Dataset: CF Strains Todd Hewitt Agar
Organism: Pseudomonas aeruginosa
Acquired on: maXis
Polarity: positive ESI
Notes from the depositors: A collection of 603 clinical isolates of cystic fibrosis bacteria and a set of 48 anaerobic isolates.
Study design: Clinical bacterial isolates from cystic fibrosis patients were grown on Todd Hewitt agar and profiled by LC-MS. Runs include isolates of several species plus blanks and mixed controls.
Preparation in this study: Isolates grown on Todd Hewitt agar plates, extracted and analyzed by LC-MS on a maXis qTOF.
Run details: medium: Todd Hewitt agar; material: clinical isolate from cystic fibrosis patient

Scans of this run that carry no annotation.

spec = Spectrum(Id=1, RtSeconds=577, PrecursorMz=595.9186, x=[133.088, 138.130, 144.078, 166.092, 177.115, 188.105, 221.138, 232.127, 254.141, 265.164, 289.158, 311.291, 395.292, 413.294, 424.278, 460.351, 532.394, 593.377], I=[100.0, 50.0, 48.8, 53.6, 46.4, 68.7, 68.1, 38.5, 60.8, 42.8, 38.5, 47.0, 39.8, 56.0, 46.4, 53.0, 39.8, 45.8])

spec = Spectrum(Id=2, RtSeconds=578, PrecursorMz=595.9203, x=[117.090, 129.064, 133.088, 144.074, 188.116, 210.125, 219.159, 221.165, 226.946, 236.127, 262.121, 292.231, 295.148, 301.114, 336.245, 536.374, 593.399, 594.401], I=[46.7, 48.9, 46.0, 81.0, 46.7, 48.2, 47.4, 46.7, 46.0, 100.0, 48.9, 54.7, 54.0, 48.2, 48.2, 54.7, 64.9, 76.7])

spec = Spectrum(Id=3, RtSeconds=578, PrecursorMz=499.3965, x=[124.084, 163.113, 165.168, 189.129, 193.086, 193.114, 195.130, 199.113, 211.092, 219.183, 234.796, 242.898, 283.925, 301.110, 404.343, 413.303, 497.372, 499.396], I=[6.7, 6.7, 5.1, 5.5, 5.3, 5.2, 5.3, 7.4, 6.7, 5.6, 6.5, 7.3, 6.0, 6.4, 5.6, 5.5, 5.1, 100.0])

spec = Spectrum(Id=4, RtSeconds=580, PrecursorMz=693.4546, x=[158.160, 189.112, 211.091, 227.129, 235.146, 239.092, 249.155, 329.241, 358.316, 437.212, 483.377, 505.352, 507.426, 551.502, 552.502, 645.757, 691.434, 693.452], I=[5.7, 6.7, 7.7, 8.4, 5.7, 6.6, 6.4, 9.0, 5.7, 12.2, 5.7, 18.7, 5.8, 37.9, 9.0, 5.7, 19.7, 100.0])

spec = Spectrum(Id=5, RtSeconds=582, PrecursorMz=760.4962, x=[96.052, 130.160, 132.106, 184.073, 184.102, 185.079, 200.126, 314.206, 588.358, 646.388, 698.499, 700.467, 715.505, 739.990, 757.508, 758.016, 758.495, 760.497], I=[7.4, 7.5, 13.3, 23.1, 7.5, 9.7, 9.6, 7.6, 15.9, 8.8, 8.0, 19.3, 8.3, 8.3, 64.9, 14.9, 33.7, 100.0])

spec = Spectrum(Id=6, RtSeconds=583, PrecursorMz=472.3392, x=[79.058, 125.035, 135.045, 137.064, 153.053, 155.067, 166.033, 171.065, 195.124, 213.251, 248.091, 251.043, 284.206, 289.211, 360.214, 361.215, 427.276, 472.339], I=[11.3, 13.9, 32.1, 11.2, 34.9, 12.2, 13.2, 37.5, 11.2, 12.9, 11.5, 11.9, 10.8, 11.3, 76.3, 27.0, 11.2, 100.0])

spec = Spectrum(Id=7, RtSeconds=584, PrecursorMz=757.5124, x=[115.073, 117.088, 132.105, 175.135, 184.071, 186.120, 215.143, 233.176, 273.190, 360.245, 375.284, 386.203, 391.274, 560.395, 754.491, 755.043, 755.537, 757.507], I=[19.2, 19.2, 22.3, 20.3, 13.9, 27.5, 15.0, 20.4, 21.0, 16.0, 16.3, 17.0, 16.8, 15.5, 19.9, 15.8, 27.7, 100.0])

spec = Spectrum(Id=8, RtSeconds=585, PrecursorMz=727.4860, x=[252.170, 315.203, 316.213, 323.164, 324.176, 361.209, 362.215, 366.190, 388.243, 389.247, 413.350, 555.345, 560.389, 563.353, 670.412, 685.433, 686.436, 727.487], I=[14.3, 20.0, 10.9, 12.9, 12.2, 42.6, 15.2, 17.9, 58.1, 11.9, 9.9, 13.0, 37.9, 10.6, 9.8, 20.5, 15.0, 100.0])

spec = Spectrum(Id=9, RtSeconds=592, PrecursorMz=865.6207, x=[89.061, 133.083, 140.069, 311.291, 342.344, 370.248, 413.265, 418.032, 432.196, 474.357, 475.373, 476.962, 496.313, 604.421, 861.471, 863.525, 863.570, 865.623], I=[7.4, 7.7, 8.5, 7.7, 7.1, 7.1, 23.3, 7.2, 8.3, 22.6, 13.7, 7.7, 8.8, 7.2, 7.9, 9.4, 8.9, 100.0])

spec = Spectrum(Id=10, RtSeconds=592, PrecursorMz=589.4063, x=[111.086, 149.069, 155.142, 171.104, 188.107, 199.129, 200.130, 217.121, 226.120, 275.210, 286.144, 309.323, 339.254, 413.265, 414.269, 434.278, 435.293, 589.402], I=[9.6, 11.3, 10.1, 11.3, 9.9, 100.0, 26.6, 11.6, 9.8, 10.3, 19.9, 11.1, 10.9, 18.4, 16.0, 10.9, 9.9, 17.8])

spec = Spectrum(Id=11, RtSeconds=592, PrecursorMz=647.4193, x=[174.129, 217.118, 235.125, 261.135, 263.131, 263.876, 264.134, 278.142, 281.133, 426.209, 494.339, 533.335, 534.325, 535.285, 644.418, 645.397, 645.443, 647.413], I=[18.8, 24.0, 22.4, 18.3, 22.4, 17.9, 19.1, 18.8, 29.4, 19.1, 26.8, 17.7, 19.5, 19.1, 28.2, 29.9, 100.0, 83.8])

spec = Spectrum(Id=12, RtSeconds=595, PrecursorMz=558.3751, x=[82.009, 189.113, 206.120, 209.117, 234.117, 236.127, 303.166, 335.198, 386.229, 387.228, 417.294, 446.249, 498.356, 499.357, 500.362, 515.311, 556.413, 558.376], I=[17.2, 18.3, 27.8, 21.8, 32.0, 29.2, 21.1, 19.7, 68.9, 31.1, 35.5, 27.8, 67.3, 36.7, 21.6, 19.5, 26.9, 100.0])

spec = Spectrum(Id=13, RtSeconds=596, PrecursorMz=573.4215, x=[177.088, 202.124, 247.103, 248.088, 248.126, 266.137, 331.234, 348.140, 349.171, 359.236, 400.242, 460.266, 461.298, 462.300, 512.369, 513.371, 571.431, 573.422], I=[9.2, 10.8, 23.4, 14.2, 11.4, 10.7, 11.0, 6.3, 6.2, 12.6, 9.0, 17.0, 33.7, 12.4, 14.6, 8.3, 7.7, 100.0])

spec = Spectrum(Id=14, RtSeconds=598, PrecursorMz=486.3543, x=[179.125, 181.089, 209.092, 227.105, 246.074, 255.127, 262.104, 290.911, 329.165, 374.230, 374.283, 375.227, 377.767, 395.292, 424.368, 468.460, 484.366, 486.354], I=[15.1, 14.7, 13.6, 13.4, 12.7, 13.6, 48.9, 11.4, 12.5, 48.1, 13.1, 23.1, 12.7, 11.9, 12.1, 12.1, 20.9, 100.0])

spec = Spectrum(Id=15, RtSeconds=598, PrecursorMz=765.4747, x=[265.106, 283.119, 323.102, 339.183, 351.143, 388.242, 406.178, 423.197, 447.274, 477.319, 493.355, 653.360, 705.450, 706.453, 761.522, 762.505, 763.461, 765.477], I=[16.6, 22.8, 8.7, 13.0, 9.7, 15.3, 13.1, 8.8, 8.9, 12.0, 9.7, 8.6, 17.5, 9.3, 9.1, 13.3, 27.9, 100.0])

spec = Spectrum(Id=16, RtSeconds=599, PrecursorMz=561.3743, x=[143.084, 209.116, 237.110, 237.147, 238.117, 255.122, 344.217, 362.240, 376.255, 383.964, 448.271, 449.252, 515.311, 559.371, 559.443, 559.472, 559.867, 561.374], I=[6.4, 6.4, 43.8, 10.3, 12.4, 6.3, 6.8, 6.4, 6.1, 6.2, 7.0, 21.8, 9.7, 24.7, 6.2, 9.0, 9.4, 100.0])

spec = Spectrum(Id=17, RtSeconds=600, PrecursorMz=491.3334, x=[161.998, 162.912, 208.092, 243.123, 267.086, 318.810, 362.221, 376.224, 379.206, 380.208, 387.176, 421.314, 431.387, 433.325, 488.358, 489.295, 489.327, 491.333], I=[11.2, 11.7, 10.2, 11.2, 16.4, 12.4, 9.2, 9.5, 50.0, 15.4, 11.4, 9.7, 9.5, 19.0, 11.7, 15.1, 14.1, 100.0])

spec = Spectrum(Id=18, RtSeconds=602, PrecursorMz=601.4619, x=[158.072, 216.138, 227.236, 249.227, 267.154, 276.152, 277.159, 277.215, 293.174, 398.996, 404.418, 421.255, 433.242, 434.195, 467.209, 515.787, 575.443, 601.464], I=[4.5, 4.5, 5.0, 3.7, 4.3, 3.7, 3.9, 3.7, 4.3, 4.0, 3.7, 10.5, 3.9, 4.7, 4.0, 4.0, 4.3, 100.0])

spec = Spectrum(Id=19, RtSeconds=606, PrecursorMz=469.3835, x=[89.061, 108.963, 128.140, 157.080, 184.102, 190.910, 195.063, 199.163, 231.984, 237.990, 286.036, 319.382, 343.223, 344.683, 379.315, 435.114, 467.548, 469.385], I=[3.1, 2.3, 3.1, 2.6, 2.6, 2.8, 2.4, 2.2, 2.1, 2.2, 3.9, 2.2, 2.3, 2.6, 2.5, 2.3, 2.2, 100.0])

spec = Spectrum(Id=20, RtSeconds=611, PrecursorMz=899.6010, x=[87.043, 123.080, 133.086, 138.956, 183.057, 194.123, 203.123, 215.154, 219.175, 220.171, 221.138, 272.188, 281.171, 485.342, 566.380, 594.390, 791.567, 899.601], I=[6.1, 6.6, 6.4, 7.7, 7.0, 8.4, 6.7, 6.1, 26.6, 8.8, 6.2, 6.0, 7.9, 8.1, 6.0, 6.5, 6.1, 100.0])

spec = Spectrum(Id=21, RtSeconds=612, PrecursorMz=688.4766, x=[205.083, 233.075, 251.093, 269.102, 289.206, 308.143, 551.505, 572.392, 576.346, 577.358, 579.311, 610.463, 628.536, 632.447, 632.520, 685.425, 686.452, 688.473], I=[9.2, 5.1, 9.0, 4.2, 5.5, 5.9, 4.3, 5.1, 12.5, 7.3, 6.0, 7.1, 4.3, 9.1, 4.6, 10.2, 10.6, 100.0])

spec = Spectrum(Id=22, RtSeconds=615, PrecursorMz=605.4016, x=[189.164, 276.157, 290.145, 322.161, 323.161, 373.161, 421.258, 422.254, 434.298, 493.277, 494.281, 517.373, 545.402, 547.414, 563.168, 602.469, 603.416, 605.404], I=[10.7, 16.6, 14.7, 72.7, 15.0, 13.7, 27.1, 10.4, 12.5, 21.5, 10.0, 11.4, 10.0, 12.8, 10.5, 16.6, 30.3, 100.0])

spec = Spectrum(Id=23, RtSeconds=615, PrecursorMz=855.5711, x=[175.130, 194.841, 332.184, 356.077, 360.178, 375.243, 376.170, 378.192, 387.227, 415.225, 421.255, 507.290, 572.392, 687.464, 692.456, 851.560, 853.568, 855.568], I=[13.8, 13.4, 15.8, 16.2, 20.2, 15.0, 18.4, 24.1, 17.2, 22.5, 20.4, 15.6, 16.6, 16.6, 13.8, 18.4, 13.6, 100.0])

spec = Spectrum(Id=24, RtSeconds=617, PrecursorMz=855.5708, x=[90.980, 115.075, 158.122, 186.125, 200.115, 222.088, 331.188, 420.198, 467.196, 489.290, 495.366, 496.982, 686.464, 688.488, 689.471, 851.527, 853.591, 855.571], I=[12.5, 14.3, 13.1, 24.4, 14.3, 14.8, 12.5, 14.5, 16.8, 16.2, 16.6, 14.1, 16.2, 22.7, 16.6, 27.9, 15.2, 100.0])

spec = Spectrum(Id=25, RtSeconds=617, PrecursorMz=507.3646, x=[229.044, 258.827, 267.092, 281.101, 318.264, 327.926, 348.658, 371.412, 377.150, 393.228, 394.238, 395.238, 445.329, 475.365, 485.321, 504.280, 505.342, 507.364], I=[7.6, 7.9, 8.9, 9.4, 8.3, 9.3, 8.3, 7.9, 8.0, 18.3, 12.5, 23.8, 10.7, 9.7, 7.5, 10.5, 25.7, 100.0])

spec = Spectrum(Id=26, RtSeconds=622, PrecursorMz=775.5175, x=[121.064, 233.171, 315.141, 334.165, 349.253, 355.138, 395.198, 448.292, 510.708, 603.364, 606.265, 691.233, 731.574, 769.067, 772.496, 773.504, 773.689, 775.511], I=[11.5, 11.7, 11.9, 37.1, 11.4, 11.7, 11.5, 11.9, 11.4, 14.1, 12.1, 14.1, 14.6, 11.7, 59.1, 35.1, 13.0, 100.0])

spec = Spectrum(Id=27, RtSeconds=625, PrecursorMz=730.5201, x=[115.079, 132.102, 184.097, 190.770, 203.127, 227.161, 239.046, 244.169, 286.180, 308.143, 423.880, 442.326, 591.540, 618.395, 686.444, 687.443, 705.036, 730.519], I=[10.6, 18.1, 10.7, 11.4, 10.9, 10.2, 10.6, 11.6, 11.6, 10.4, 12.7, 10.6, 10.6, 20.6, 15.7, 15.1, 13.1, 100.0])

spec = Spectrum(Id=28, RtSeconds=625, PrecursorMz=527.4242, x=[104.070, 125.133, 158.961, 162.048, 163.151, 208.890, 240.175, 281.178, 283.275, 348.721, 355.057, 387.301, 473.348, 483.329, 525.282, 525.342, 525.396, 527.427], I=[12.7, 19.1, 12.7, 15.3, 14.1, 19.9, 17.9, 13.4, 17.7, 18.7, 13.4, 13.2, 13.9, 15.8, 12.9, 15.8, 21.1, 100.0])

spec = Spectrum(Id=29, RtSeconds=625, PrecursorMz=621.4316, x=[97.099, 159.093, 253.147, 264.134, 304.152, 308.173, 381.176, 390.960, 429.378, 455.985, 508.347, 539.444, 617.901, 618.120, 619.124, 619.363, 619.396, 621.427], I=[12.6, 9.7, 9.6, 9.7, 10.4, 10.3, 10.4, 10.3, 9.9, 11.1, 10.1, 9.9, 10.1, 17.9, 10.9, 73.7, 24.1, 100.0])

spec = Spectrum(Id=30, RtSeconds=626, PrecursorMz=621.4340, x=[119.084, 132.856, 216.100, 311.298, 336.174, 385.145, 397.191, 495.291, 559.412, 563.413, 575.223, 583.007, 595.888, 618.404, 619.111, 619.364, 619.423, 621.431], I=[14.1, 12.4, 14.5, 13.5, 14.7, 12.2, 13.3, 19.6, 17.1, 16.2, 12.4, 12.8, 14.9, 14.7, 23.6, 32.2, 36.4, 100.0])

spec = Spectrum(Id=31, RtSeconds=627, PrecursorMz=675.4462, x=[87.042, 115.075, 122.094, 157.119, 167.916, 215.163, 229.143, 230.095, 255.160, 345.179, 345.407, 391.260, 433.275, 458.293, 605.420, 667.507, 673.518, 675.443], I=[19.1, 20.4, 18.8, 34.4, 21.3, 20.1, 23.6, 21.7, 19.8, 57.7, 18.8, 29.9, 19.4, 23.3, 20.1, 20.1, 100.0, 73.9])

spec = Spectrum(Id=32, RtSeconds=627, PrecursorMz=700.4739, x=[105.070, 235.137, 253.001, 265.069, 265.108, 274.150, 316.214, 320.147, 326.311, 342.222, 588.349, 590.364, 640.445, 654.846, 697.509, 698.456, 698.513, 700.475], I=[14.7, 17.1, 14.0, 19.7, 13.8, 30.2, 19.3, 29.1, 14.2, 15.3, 17.9, 28.4, 47.0, 14.7, 37.9, 23.6, 47.3, 100.0])

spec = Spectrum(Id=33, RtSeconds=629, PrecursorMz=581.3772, x=[91.053, 105.070, 108.089, 218.109, 231.073, 236.171, 264.122, 265.133, 299.311, 301.213, 351.231, 469.257, 520.361, 534.376, 551.061, 578.436, 578.665, 581.377], I=[11.1, 13.7, 10.3, 11.3, 12.1, 12.3, 17.6, 11.1, 11.1, 13.3, 13.5, 19.3, 15.7, 10.8, 11.1, 9.9, 17.3, 100.0])

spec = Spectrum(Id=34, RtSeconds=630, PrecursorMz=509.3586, x=[113.081, 196.094, 206.895, 208.962, 259.243, 262.099, 283.252, 304.233, 357.206, 371.160, 373.161, 376.204, 395.161, 397.227, 443.302, 449.150, 507.340, 509.356], I=[16.5, 14.4, 11.5, 11.9, 11.3, 11.7, 10.7, 11.5, 14.0, 18.7, 12.8, 10.7, 10.7, 12.5, 12.1, 13.6, 18.7, 100.0])

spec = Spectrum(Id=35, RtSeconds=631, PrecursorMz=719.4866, x=[200.123, 206.137, 210.067, 215.162, 228.130, 235.158, 252.116, 339.275, 502.256, 519.361, 574.332, 577.516, 578.519, 587.532, 715.472, 716.497, 717.521, 717.574], I=[22.6, 24.2, 19.4, 33.1, 17.7, 17.5, 17.7, 21.5, 17.7, 20.7, 19.6, 100.0, 68.6, 18.0, 17.7, 19.1, 33.1, 18.8])

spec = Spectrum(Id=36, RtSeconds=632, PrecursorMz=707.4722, x=[107.967, 246.155, 382.290, 391.318, 438.272, 490.347, 527.351, 534.336, 595.345, 624.480, 625.486, 644.358, 646.464, 647.466, 693.142, 704.469, 705.456, 707.472], I=[5.0, 6.0, 5.0, 4.7, 4.7, 6.1, 4.9, 5.2, 5.4, 7.0, 5.2, 4.9, 14.6, 7.3, 4.7, 6.3, 20.1, 100.0])

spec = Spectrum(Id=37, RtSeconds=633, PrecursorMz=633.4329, x=[131.034, 148.088, 216.919, 241.091, 247.210, 291.230, 302.011, 313.188, 337.973, 360.755, 371.159, 409.179, 488.360, 521.306, 523.326, 590.408, 631.401, 633.435], I=[13.8, 11.1, 10.7, 12.5, 11.8, 14.0, 11.6, 10.5, 12.3, 13.2, 10.9, 21.1, 13.1, 25.4, 15.6, 10.5, 18.3, 100.0])

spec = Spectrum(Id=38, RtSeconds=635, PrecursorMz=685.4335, x=[87.042, 110.037, 123.122, 162.056, 200.116, 226.950, 263.129, 273.264, 276.765, 309.134, 309.197, 311.295, 329.194, 520.362, 577.331, 624.480, 683.430, 685.432], I=[40.3, 24.2, 27.3, 24.2, 24.6, 26.6, 25.9, 25.2, 23.9, 60.1, 24.6, 26.6, 25.6, 25.6, 30.0, 28.3, 74.1, 100.0])

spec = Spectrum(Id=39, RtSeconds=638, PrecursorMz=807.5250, x=[87.047, 133.088, 269.009, 291.094, 300.131, 312.115, 349.160, 367.184, 378.151, 448.200, 477.314, 736.483, 776.345, 803.558, 804.163, 804.534, 805.518, 807.521], I=[8.9, 9.2, 8.9, 12.5, 9.7, 12.0, 12.2, 8.9, 13.7, 10.5, 12.1, 9.1, 8.4, 11.6, 11.1, 9.3, 41.7, 100.0])

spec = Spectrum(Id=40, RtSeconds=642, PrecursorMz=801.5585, x=[108.085, 157.121, 187.097, 237.111, 277.149, 287.186, 293.168, 431.374, 467.091, 495.303, 542.814, 573.503, 719.577, 720.545, 741.541, 742.529, 799.530, 801.558], I=[8.3, 7.5, 7.9, 7.3, 7.2, 8.7, 12.3, 7.3, 11.8, 7.2, 7.5, 7.3, 9.0, 9.8, 29.9, 15.9, 9.0, 100.0])

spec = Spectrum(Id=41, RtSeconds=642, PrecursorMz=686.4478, x=[117.091, 125.133, 132.101, 167.069, 200.124, 242.844, 244.169, 261.169, 300.261, 444.260, 491.312, 641.157, 645.463, 666.495, 683.443, 684.038, 684.441, 686.442], I=[43.1, 23.8, 23.8, 22.8, 30.2, 20.6, 30.2, 21.7, 20.3, 22.8, 19.9, 22.8, 22.4, 20.3, 52.0, 24.2, 49.5, 100.0])

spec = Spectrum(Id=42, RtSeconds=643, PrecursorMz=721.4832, x=[84.088, 123.116, 128.960, 175.143, 195.099, 219.060, 235.149, 267.089, 335.218, 577.518, 578.522, 607.345, 660.454, 663.451, 681.467, 719.471, 719.642, 721.483], I=[10.7, 10.5, 12.2, 11.7, 10.5, 11.1, 11.6, 17.0, 16.2, 23.1, 27.0, 16.7, 13.0, 10.7, 10.7, 93.8, 15.0, 100.0])

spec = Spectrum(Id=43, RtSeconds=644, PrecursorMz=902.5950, x=[87.043, 132.101, 135.100, 222.138, 306.125, 389.240, 404.187, 458.463, 529.517, 664.870, 688.554, 754.925, 797.540, 816.038, 842.586, 871.165, 900.575, 902.596], I=[12.2, 12.0, 11.2, 12.2, 9.6, 19.5, 15.0, 10.8, 9.2, 9.4, 9.2, 8.9, 11.0, 9.4, 14.3, 10.1, 15.0, 100.0])

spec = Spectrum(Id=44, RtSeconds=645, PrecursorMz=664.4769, x=[135.118, 178.795, 260.129, 261.130, 278.139, 317.187, 373.280, 380.202, 440.229, 492.329, 510.373, 550.361, 552.349, 553.358, 604.445, 661.464, 662.488, 664.476], I=[12.5, 10.3, 12.8, 9.5, 17.2, 8.5, 9.9, 14.1, 21.4, 12.0, 8.5, 9.4, 50.6, 14.8, 10.5, 29.6, 11.3, 100.0])

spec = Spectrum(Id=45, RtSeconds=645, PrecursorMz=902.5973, x=[101.067, 117.088, 185.131, 229.143, 255.153, 273.192, 307.208, 309.142, 380.214, 463.243, 563.213, 564.230, 623.934, 815.510, 843.574, 900.576, 900.789, 902.599], I=[11.2, 11.7, 11.2, 9.9, 17.9, 11.2, 13.5, 12.3, 9.9, 11.4, 10.7, 27.9, 10.9, 10.9, 11.5, 27.9, 10.1, 100.0])

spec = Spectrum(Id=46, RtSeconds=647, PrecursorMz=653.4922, x=[131.034, 161.014, 181.045, 221.084, 289.028, 309.291, 310.250, 311.238, 322.705, 349.252, 354.356, 373.160, 501.369, 619.398, 650.396, 651.546, 651.958, 653.490], I=[12.2, 9.9, 12.4, 11.3, 10.7, 12.4, 11.1, 10.9, 10.9, 11.1, 10.5, 10.9, 10.5, 12.2, 12.4, 16.1, 14.8, 100.0])

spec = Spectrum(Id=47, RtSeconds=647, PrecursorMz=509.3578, x=[109.108, 148.114, 165.053, 185.096, 240.240, 257.281, 275.074, 283.186, 285.105, 285.130, 371.151, 387.876, 397.231, 398.238, 469.323, 507.327, 507.459, 509.359], I=[6.6, 4.7, 4.9, 6.0, 5.1, 6.1, 4.6, 6.1, 6.9, 5.7, 5.5, 5.2, 33.0, 15.6, 8.6, 12.8, 5.6, 100.0])

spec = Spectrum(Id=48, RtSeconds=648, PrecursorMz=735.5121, x=[117.091, 204.128, 217.921, 260.159, 319.197, 348.183, 376.169, 378.185, 385.171, 423.266, 475.893, 525.357, 562.350, 562.376, 622.383, 733.480, 733.537, 735.515], I=[14.0, 16.5, 13.1, 13.1, 14.5, 25.8, 24.5, 12.7, 12.7, 13.1, 16.7, 14.2, 14.0, 19.8, 18.0, 44.8, 18.7, 100.0])

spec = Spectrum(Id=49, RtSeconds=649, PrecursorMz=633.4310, x=[173.075, 186.127, 207.098, 240.850, 251.121, 280.125, 355.101, 439.191, 486.354, 521.309, 522.311, 523.323, 575.424, 577.370, 603.330, 631.410, 631.549, 633.431], I=[5.2, 6.0, 5.3, 5.6, 6.4, 6.5, 7.1, 6.0, 5.3, 13.5, 10.6, 9.1, 5.5, 7.2, 5.5, 6.9, 7.0, 100.0])

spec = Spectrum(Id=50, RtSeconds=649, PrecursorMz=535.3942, x=[146.849, 172.073, 184.890, 266.179, 275.018, 281.297, 282.278, 283.279, 283.319, 284.283, 299.303, 354.813, 371.164, 423.266, 424.277, 467.207, 470.208, 535.393], I=[10.6, 7.3, 8.4, 8.3, 8.6, 17.4, 100.0, 29.9, 7.8, 8.1, 18.3, 8.9, 8.3, 14.4, 7.9, 9.3, 7.4, 48.6])

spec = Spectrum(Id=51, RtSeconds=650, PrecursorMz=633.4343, x=[87.047, 213.069, 253.116, 283.159, 409.183, 410.187, 442.888, 463.295, 465.241, 521.308, 522.312, 523.331, 524.313, 578.041, 630.469, 631.401, 631.505, 633.433], I=[4.9, 3.8, 5.8, 4.2, 10.4, 5.2, 3.7, 3.8, 4.6, 40.1, 6.7, 6.3, 5.0, 4.8, 4.9, 6.2, 4.2, 100.0])

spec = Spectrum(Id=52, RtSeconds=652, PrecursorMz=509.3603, x=[101.063, 173.144, 179.146, 203.179, 256.270, 266.278, 267.142, 285.107, 319.770, 356.183, 375.670, 382.412, 397.234, 398.237, 467.351, 468.999, 507.328, 509.357], I=[4.8, 4.9, 4.8, 4.6, 10.7, 4.6, 5.2, 17.8, 5.1, 6.7, 5.1, 6.6, 28.6, 8.8, 5.1, 4.7, 11.5, 100.0])

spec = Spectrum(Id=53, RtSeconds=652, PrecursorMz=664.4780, x=[97.102, 176.068, 226.955, 260.132, 277.180, 311.298, 334.205, 437.292, 438.254, 506.347, 510.556, 550.372, 552.350, 557.002, 661.484, 661.553, 662.498, 664.477], I=[7.1, 10.0, 10.9, 11.3, 7.2, 9.5, 12.8, 7.2, 7.2, 9.6, 11.7, 22.0, 19.2, 8.6, 12.1, 7.6, 100.0, 65.9])

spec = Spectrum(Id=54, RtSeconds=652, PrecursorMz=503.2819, x=[81.023, 143.088, 144.095, 171.118, 176.065, 182.107, 183.065, 184.977, 189.091, 195.102, 256.900, 270.146, 270.237, 283.270, 399.233, 415.222, 457.280, 503.284], I=[16.8, 16.1, 20.8, 21.3, 15.0, 16.6, 35.5, 15.0, 23.7, 15.8, 14.5, 16.6, 17.4, 15.3, 21.1, 16.8, 58.2, 100.0])

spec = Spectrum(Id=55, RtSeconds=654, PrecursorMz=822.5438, x=[242.284, 263.089, 265.106, 283.117, 295.131, 323.108, 352.926, 422.380, 649.408, 709.446, 761.519, 762.534, 763.544, 818.564, 819.525, 819.567, 820.546, 822.544], I=[17.0, 18.4, 39.9, 23.5, 13.8, 15.8, 14.6, 16.0, 14.4, 16.8, 32.2, 15.0, 16.6, 26.7, 50.0, 22.9, 100.0, 96.5])

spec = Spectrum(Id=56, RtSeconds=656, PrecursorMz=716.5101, x=[164.005, 175.896, 294.138, 312.130, 335.217, 336.223, 338.233, 354.202, 380.257, 391.281, 392.290, 463.311, 515.370, 519.361, 551.500, 577.513, 604.386, 716.509], I=[11.5, 8.3, 8.2, 8.4, 33.0, 11.6, 8.3, 8.0, 8.4, 25.0, 14.8, 10.4, 10.2, 9.5, 8.9, 13.0, 8.6, 100.0])

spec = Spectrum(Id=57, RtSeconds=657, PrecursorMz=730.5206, x=[157.123, 183.084, 226.953, 237.075, 239.098, 255.082, 277.212, 297.098, 592.530, 616.395, 618.395, 619.404, 686.454, 727.467, 727.653, 727.961, 728.504, 730.520], I=[3.6, 3.5, 3.5, 4.5, 3.8, 5.3, 3.6, 5.7, 4.9, 4.7, 11.8, 3.8, 3.7, 13.2, 3.8, 4.9, 19.9, 100.0])

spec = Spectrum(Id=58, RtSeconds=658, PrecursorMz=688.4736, x=[103.049, 171.070, 186.152, 237.144, 313.177, 313.217, 327.181, 352.104, 362.183, 465.337, 467.211, 547.014, 553.385, 576.353, 577.351, 685.440, 686.442, 688.471], I=[12.7, 13.4, 12.9, 12.7, 17.7, 13.4, 15.5, 13.1, 14.2, 13.6, 12.9, 16.4, 49.8, 24.8, 33.2, 35.1, 37.1, 100.0])

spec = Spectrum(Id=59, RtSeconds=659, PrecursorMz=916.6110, x=[87.043, 105.052, 117.088, 131.039, 193.094, 231.101, 261.174, 300.882, 378.184, 383.306, 581.041, 635.448, 688.471, 707.974, 817.550, 852.648, 914.603, 916.612], I=[11.5, 11.3, 13.5, 15.4, 12.0, 11.5, 11.3, 12.2, 18.0, 10.7, 12.0, 11.1, 12.0, 11.1, 10.7, 10.9, 26.7, 100.0])

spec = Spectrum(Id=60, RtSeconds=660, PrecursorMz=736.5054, x=[195.098, 237.076, 239.090, 255.085, 257.101, 279.081, 467.211, 493.324, 623.370, 673.451, 675.475, 676.501, 732.532, 732.838, 733.487, 733.997, 734.506, 736.508], I=[15.3, 9.9, 26.5, 18.1, 9.7, 10.2, 7.5, 7.8, 17.5, 10.8, 10.6, 8.2, 12.5, 9.7, 62.6, 13.7, 59.5, 100.0])
